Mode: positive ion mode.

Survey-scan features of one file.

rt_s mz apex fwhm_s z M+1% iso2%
940 656.602 9.1e0 3 - - -
940 682.592 8.5e0 6 - - -
940 590.563 3.4e1 9 - - -
940 593.588 1.9e1 3 - - -
940 600.553 1.9e1 4 - - -
940 616.570 1.7e1 3 - - -
940 498.507 1.2e1 3 - - -
941 156.993 1.2e1 3 - - -
941 102.006 7.1e0 4 - - -
941 604.578 3.4e1 6 - - -
941 165.990 2.6e1 7 - - -
941 581.566 1.4e1 3 - - -
941 494.468 1.2e1 4 - - -
942 602.560 3.4e1 4 - - -
942 636.649 2.7e1 4 - - -
942 567.555 1.8e1 6 - - -
942 716.701 1.4e1 4 - - -
942 537.525 1.4e1 5 - - -
942 670.623 1.4e1 5 - - -
942 522.506 2.6e1 5 - - -
942 114.016 1.7e1 11 - - -
942 109.521 9.9e0 5 - - -
943 594.608 3.2e1 10 - - -
943 574.529 2.9e1 4 - - -
943 138.980 2.5e1 3 - - -
943 555.563 2.0e1 2 - - -
943 589.561 1.8e1 4 - - -
943 596.606 3.1e1 5 - - -
943 142.990 2.4e1 4 - - -
943 182.192 1.9e1 4 - - -
944 568.592 2.9e1 4 - - -
944 579.570 2.6e1 16 - - -
944 584.621 1.6e1 3 - - -
944 112.085 1.3e1 4 - - -
944 544.477 9.1e0 5 - - -
944 500.491 5.1e0 4 - - -
944 540.565 3.3e1 4 - - -
944 663.506 1.2e1 3 - - -
944 402.805 4.5e0 5 - - -
945 141.960 3.4e1 9 - - -
945 606.593 3.4e1 7 - - -
945 618.604 3.2e1 6 - - -
945 145.957 3.0e1 9 - - -
945 572.493 1.4e1 4 - - -
945 146.983 3.4e1 5 - - -
945 534.505 2.9e1 2 - - -
945 101.011 2.1e1 8 - - -
945 559.490 9.0e0 6 - - -
945 124.966 7.1e0 8 - - -
945 458.454 6.1e0 4 - - -
946 510.510 2.9e1 7 - - -
946 506.481 1.5e1 7 - - -
946 608.613 3.5e1 11 - - -
946 582.589 2.7e1 6 - - -
946 602.576 2.3e1 5 - - -
946 512.532 2.1e1 8 - - -
946 569.598 1.4e1 4 - - -
946 247.875 7.8e0 5 - - -
946 466.446 6.1e0 5 - - -
947 397.225 2.1e1 5 - - -
947 686.645 1.6e1 8 - - -
947 113.967 1.6e1 6 - - -
947 398.232 1.2e1 3 - - -
947 136.025 1.1e1 6 - - -
947 101.969 9.1e0 10 - - -
947 632.620 3.1e1 10 - - -
947 397.218 2.5e1 5 - - -
947 664.661 2.3e1 10 - - -
947 142.994 1.9e1 3 - - -
947 523.512 1.7e1 6 - - -
947 561.523 1.6e1 6 - - -
947 244.884 1.3e1 6 - - -
947 137.971 1.2e1 4 - - -
948 145.960 3.6e1 5 - - -
948 102.089 1.1e1 5 - - -
948 240.899 9.3e0 4 - - -
948 100.960 8.2e0 4 - - -
948 483.491 7.1e0 8 - - -
948 538.543 3.6e1 7 - - -
948 354.193 1.5e1 5 - - -
948 385.343 7.1e0 5 - - -
949 616.585 3.5e1 8 - - -
949 618.610 3.3e1 7 - - -
949 103.962 2.0e1 4 - - -
949 631.593 1.3e1 5 - - -
949 583.603 1.2e1 5 - - -
949 284.916 3.2e1 3 - - -
949 610.629 2.9e1 7 - - -
949 522.510 2.8e1 3 - - -
949 508.488 2.3e1 14 - - -
949 530.472 1.6e1 6 - - -
949 570.595 1.4e1 5 - - -
949 500.527 1.0e1 3 - - -
949 158.967 9.9e0 4 - - -
950 568.581 3.5e1 13 - - -
950 245.884 3.5e1 9 - - -
950 560.521 2.9e1 7 - - -
950 567.573 2.3e1 6 - - -
950 539.542 2.1e1 7 - - -
950 101.511 2.0e1 4 - - -
950 674.653 1.8e1 7 - - -
950 665.679 1.4e1 6 - - -
950 396.230 1.4e1 5 - - -
950 659.613 1.1e1 4 - - -
950 677.671 1.0e1 4 - - -
950 730.709 6.5e0 5 - - -
950 146.983 3.2e1 4 - - -
950 565.555 2.2e1 4 - - -
950 109.517 9.8e0 5 - - -
950 663.453 8.1e0 7 - - -
950 841.561 6.9e0 4 - - -
951 102.133 1.9e1 6 - - -
951 103.959 1.8e1 5 - - -
951 170.100 9.1e0 5 - - -
951 636.653 3.2e1 3 - - -
951 101.013 2.0e1 3 - - -
952 605.591 2.1e1 4 - - -
952 549.521 1.6e1 7 - - -
952 552.556 3.7e1 3 - - -
952 648.647 3.2e1 3 - - -
952 101.965 6.1e0 4 - - -
953 602.564 3.4e1 8 - - -
953 141.955 1.8e1 5 - - -
953 506.478 1.6e1 5 - - -
953 406.337 3.3e1 4 - - -
953 512.520 1.8e1 4 - - -
953 621.614 1.7e1 4 - - -
953 619.607 1.6e1 4 - - -
953 494.816 1.3e1 3 - - -
953 572.527 1.3e1 4 - - -
954 582.597 2.7e1 8 - - -
954 637.650 1.7e1 7 - - -
954 702.680 1.7e1 4 - - -
954 157.088 1.2e1 5 - - -
954 660.643 2.6e1 9 - - -
954 142.990 2.0e1 9 - - -
954 563.536 1.6e1 4 - - -
954 751.534 8.3e0 3 - - -
954 105.954 8.1e0 3 - - -
954 188.984 7.5e0 7 - - -
955 676.677 2.1e1 7 - - -
955 535.495 1.7e1 4 - - -
955 241.893 1.6e1 4 - - -
955 608.624 3.4e1 6 - - -
955 604.575 3.4e1 3 - - -
955 284.916 2.7e1 6 - - -
955 339.353 2.6e1 5 - - -
955 648.640 2.5e1 4 - - -
955 664.678 1.7e1 6 - - -
955 492.457 1.0e1 4 - - -
955 928.244 1.0e1 4 - - -
956 538.536 3.7e1 13 1 46 -
956 589.551 2.3e1 4 - - -
956 633.624 1.8e1 5 - - -
956 509.491 1.7e1 4 - - -
956 567.566 1.6e1 4 - - -
956 101.011 1.6e1 10 - - -
956 498.510 1.4e1 4 - - -
956 302.910 1.3e1 6 - - -
956 493.454 8.1e0 5 - - -
956 257.145 7.0e0 3 - - -
956 646.622 2.5e1 5 - - -
956 628.570 1.7e1 4 - - -
956 541.543 1.3e1 4 - - -
956 124.084 8.5e0 4 - - -
957 555.583 2.0e1 4 - - -
957 547.514 1.7e1 9 - - -
957 526.530 2.9e1 5 - - -
957 536.523 2.9e1 5 - - -
957 632.616 2.8e1 6 - - -
957 524.519 2.7e1 9 - - -
957 565.540 2.6e1 4 - - -
957 690.670 1.8e1 6 - - -
957 481.433 1.0e1 7 - - -
958 576.549 3.6e1 6 - - -
958 100.014 3.2e1 6 - - -
958 573.527 9.1e0 7 - - -
958 554.566 3.3e1 4 - - -
958 540.549 2.7e1 4 - - -
958 553.545 2.0e1 6 - - -
958 702.708 1.1e1 4 - - -
958 615.560 9.1e0 7 - - -
959 138.978 2.0e1 3 - - -
959 730.712 1.0e1 5 - - -
959 610.511 7.2e0 4 - - -
959 103.962 1.9e1 5 - - -
960 140.968 2.4e1 6 - - -
960 284.910 2.2e1 4 - - -
960 688.672 2.0e1 5 - - -
960 586.552 1.6e1 4 - - -
960 499.499 5.3e0 3 - - -
960 717.609 5.1e0 3 - - -
960 606.612 3.6e1 5 - - -
960 620.621 3.4e1 3 - - -
960 186.987 3.0e1 5 - - -
960 602.567 2.5e1 6 - - -
960 588.551 2.4e1 12 - - -
960 565.554 1.9e1 4 - - -
960 182.190 1.8e1 6 - - -
960 101.009 1.4e1 6 - - -
960 458.474 8.1e0 4 - - -
961 630.609 2.2e1 3 - - -
961 692.725 1.6e1 5 - - -
961 215.133 1.1e1 3 - - -
961 553.551 2.2e1 4 - - -
961 652.672 2.0e1 10 - - -
961 528.551 1.5e1 7 - - -
961 100.085 6.1e0 5 - - -
962 100.012 2.2e1 5 - - -
962 638.676 2.0e1 4 - - -
962 487.362 1.0e1 4 - - -
963 182.197 2.7e1 4 - - -
963 574.534 2.5e1 12 - - -
963 577.558 2.2e1 4 - - -
963 703.685 1.1e1 5 - - -
963 137.969 1.1e1 4 - - -
963 146.984 3.6e1 20 - - -
963 590.556 3.4e1 3 - - -
963 512.515 2.8e1 4 - - -
963 672.647 1.8e1 5 - - -
963 671.644 1.1e1 5 - - -
963 514.536 1.0e1 5 - - -
964 510.505 2.0e1 3 - - -
964 115.971 1.2e1 4 - - -
964 604.578 3.5e1 6 - - -
964 534.508 2.2e1 10 - - -
964 508.500 2.0e1 6 - - -
964 149.025 1.4e1 4 - - -
964 506.460 1.3e1 4 - - -
964 732.733 7.8e0 4 - - -
965 604.591 3.3e1 4 - - -
965 554.578 3.1e1 6 - - -
965 596.614 2.5e1 6 - - -
965 649.637 1.2e1 4 - - -
965 102.091 1.2e1 6 - - -
965 171.152 7.3e0 5 - - -
965 550.531 3.4e1 10 - - -
965 589.559 1.4e1 5 - - -
965 653.682 1.3e1 7 - - -
966 538.532 3.2e1 5 - - -
966 186.980 3.0e1 7 - - -
966 577.550 2.3e1 4 - - -
966 512.523 2.2e1 3 - - -
966 650.659 1.9e1 5 - - -
966 628.582 1.8e1 6 - - -
966 680.708 1.5e1 8 - - -
966 273.173 1.4e1 5 - - -
966 528.543 1.3e1 5 - - -
966 678.690 2.3e1 7 - - -
966 546.498 2.0e1 5 - - -
966 603.571 1.8e1 5 - - -
966 720.725 8.7e0 3 - - -
967 634.622 3.0e1 4 - - -
967 100.015 2.1e1 5 - - -
967 284.917 1.8e1 7 - - -
967 399.304 1.6e1 5 - - -
967 564.554 3.5e1 16 - - -
967 582.599 2.9e1 7 - - -
967 618.587 2.8e1 4 - - -
967 567.575 2.4e1 5 - - -
967 549.521 2.2e1 8 - - -
967 670.650 1.4e1 7 - - -
967 705.675 9.9e0 6 - - -
968 582.588 2.9e1 5 - - -
968 562.535 2.7e1 4 - - -
968 630.604 2.3e1 6 - - -
968 522.508 2.0e1 4 - - -
968 494.471 1.4e1 5 - - -
968 626.571 1.3e1 3 - - -
968 646.635 3.4e1 3 - - -
968 588.544 2.9e1 3 - - -
968 145.962 2.6e1 5 - - -
969 548.525 2.8e1 11 - - -
969 215.132 1.6e1 4 - - -
969 612.635 1.3e1 3 - - -
969 677.656 1.1e1 4 - - -
969 665.684 1.1e1 5 - - -
969 228.187 1.1e1 4 - - -
969 606.604 3.6e1 7 - - -
969 537.506 1.7e1 4 - - -
970 633.627 1.7e1 5 - - -
970 542.575 1.6e1 7 - - -
970 579.561 2.3e1 5 - - -
970 567.565 2.2e1 3 - - -
970 406.336 2.2e1 5 - - -
970 105.957 1.4e1 8 - - -
970 102.087 1.3e1 3 - - -
970 393.307 1.2e1 5 - - -
970 677.689 1.1e1 4 - - -
971 110.023 1.6e1 5 - - -
971 100.017 1.5e1 5 - - -
971 572.507 1.0e1 3 - - -
971 608.610 3.3e1 2 - - -
971 512.515 2.2e1 7 - - -
971 586.533 2.0e1 5 - - -
971 574.527 1.9e1 3 - - -
971 560.523 1.7e1 6 - - -
972 554.563 3.2e1 3 - - -
972 103.959 2.4e1 14 - - -
972 413.273 1.9e1 7 - - -
972 112.088 1.3e1 5 - - -
972 124.089 1.2e1 7 - - -
972 183.966 9.1e0 3 - - -
972 676.693 1.6e1 5 - - -
972 704.703 1.5e1 4 - - -
972 584.634 1.3e1 3 - - -
972 101.510 1.0e1 3 - - -
973 632.617 3.1e1 12 - - -
973 536.508 3.0e1 4 - - -
973 112.518 2.4e1 7 - - -
973 645.598 1.2e1 6 - - -
973 620.611 3.3e1 7 - - -
973 548.513 2.4e1 3 - - -
973 572.517 1.3e1 9 - - -
974 672.641 2.1e1 4 - - -
974 102.095 1.7e1 5 - - -
974 927.243 1.5e1 6 - - -
974 494.475 1.5e1 7 - - -
974 611.623 1.3e1 6 - - -
974 149.936 1.0e1 6 - - -
974 494.483 1.5e1 4 - - -
975 632.622 3.1e1 9 - - -
975 593.596 3.0e1 6 - - -
975 628.592 1.7e1 7 - - -
975 540.557 3.0e1 3 - - -
975 547.490 1.4e1 5 - - -
975 682.611 7.1e0 4 - - -
976 582.596 3.6e1 11 - - -
976 664.669 2.6e1 9 - - -
976 694.620 9.1e0 5 - - -
976 694.743 8.1e0 4 - - -
976 608.614 3.5e1 4 1 57 -
976 243.894 2.9e1 5 - - -
976 273.173 2.7e1 4 - - -
976 569.605 1.6e1 6 - - -
976 575.541 1.5e1 6 - - -
976 661.639 1.1e1 6 - - -
976 145.984 7.1e0 4 - - -
977 182.969 3.7e1 12 - - -
977 522.513 2.2e1 8 - - -
977 182.197 2.1e1 7 - - -
977 129.988 7.1e0 2 - - -
977 583.594 2.0e1 4 - - -
977 702.706 1.2e1 8 - - -
978 636.653 3.1e1 4 - - -
978 632.610 2.5e1 18 - - -
978 140.993 2.3e1 5 - - -
978 336.324 1.9e1 4 - - -
978 136.023 1.0e1 5 - - -
978 634.637 3.6e1 5 - - -
978 668.636 1.6e1 5 - - -
978 605.586 1.5e1 5 - - -
978 498.495 1.3e1 5 - - -
978 185.118 5.1e0 4 - - -
979 100.011 9.1e0 7 - - -
979 486.502 8.1e0 3 - - -
979 100.959 7.1e0 10 - - -
979 630.583 2.0e1 4 - - -
979 600.547 1.9e1 5 - - -
979 674.668 1.7e1 5 - - -
979 484.495 1.3e1 9 - - -
979 384.356 1.0e1 6 - - -
979 142.097 8.8e0 8 - - -
979 583.479 6.1e0 3 - - -
980 562.519 2.7e1 4 - - -
980 646.631 2.5e1 6 - - -
980 672.637 1.6e1 5 - - -
980 504.447 7.1e0 5 - - -
980 568.573 3.6e1 8 - - -
980 560.517 1.6e1 7 - - -
980 623.617 1.5e1 3 - - -
981 526.535 2.9e1 4 - - -
981 658.624 1.6e1 5 - - -
981 113.968 6.1e0 4 - - -
981 606.608 3.7e1 5 - - -
981 110.017 1.2e1 3 - - -
981 112.087 1.0e1 3 - - -
981 470.462 8.1e0 9 - - -
982 102.130 3.5e1 13 - - -
982 604.584 3.1e1 9 - - -
982 140.997 3.0e1 5 - - -
982 565.560 1.8e1 3 - - -
982 496.484 1.8e1 4 - - -
982 487.371 1.6e1 8 - - -
982 651.647 1.6e1 4 - - -
982 686.668 1.1e1 6 - - -
982 149.018 9.4e0 4 - - -
982 660.637 2.1e1 8 - - -
983 648.658 2.9e1 6 - - -
983 644.614 2.1e1 8 - - -
983 482.443 1.2e1 5 - - -
983 552.555 3.4e1 18 1 56 -
983 510.511 2.2e1 6 - - -
983 186.983 1.9e1 4 - - -
984 590.573 3.2e1 7 - - -
984 582.604 2.8e1 3 - - -
984 526.544 1.5e1 7 - - -
984 573.501 1.3e1 4 - - -
984 710.649 6.1e0 3 - - -
984 624.212 3.5e1 5 - - -
